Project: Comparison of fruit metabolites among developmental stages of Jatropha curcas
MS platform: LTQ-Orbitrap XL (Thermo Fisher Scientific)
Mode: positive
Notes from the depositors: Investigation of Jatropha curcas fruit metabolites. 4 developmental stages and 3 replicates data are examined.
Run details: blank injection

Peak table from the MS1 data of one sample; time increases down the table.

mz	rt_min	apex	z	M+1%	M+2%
339.196	38.39	2.7e4	-	-	-
367.209	38.39	2.1e4	-	-	-
334.241	38.39	2.0e4	-	-	-
345.227	38.42	6.9e4	1	17	-
362.254	38.42	2.6e4	-	-	-
235.175	38.45	6.5e4	-	-	-
235.169	38.45	3.6e4	-	-	-
608.267	38.45	2.1e4	-	-	-
380.231	38.48	2.3e4	-	-	-
251.000	38.48	2.2e4	-	-	-
172.170	38.51	3.9e4	-	-	-
253.180	38.54	3.0e4	-	-	-
377.272	38.54	1.7e4	-	-	-
377.212	38.60	6.6e4	1	24	-
235.185	38.60	6.3e4	-	-	-
224.186	38.60	5.3e4	-	-	-
349.198	38.60	3.1e4	-	-	-
374.290	38.60	2.4e4	-	-	-
202.123	38.60	2.1e4	-	-	-
235.192	38.60	2.1e4	-	-	-
185.190	38.60	2.0e4	-	-	-
242.284	38.60	1.9e4	-	-	-
343.275	38.60	1.8e4	-	-	-
227.607	38.60	1.7e4	-	-	-
365.172	38.60	1.7e4	-	-	-
395.201	38.63	3.4e4	-	-	-
286.238	38.63	1.8e4	-	-	-
343.257	38.66	2.8e4	-	-	-
271.227	38.69	3.1e4	-	-	-
471.213	38.69	1.9e4	-	-	-
488.239	38.72	4.0e4	-	-	-
235.169	38.72	3.0e4	-	-	-
212.631	38.72	1.6e4	-	-	-
534.936	38.74	3.7e4	-	-	-
579.270	38.74	2.3e4	-	-	-
144.982	38.74	1.7e4	-	-	-
297.224	38.77	3.9e4	-	-	-
332.279	38.77	1.6e4	-	-	-
343.258	38.80	4.2e4	-	-	-
326.259	38.80	3.8e4	-	-	-
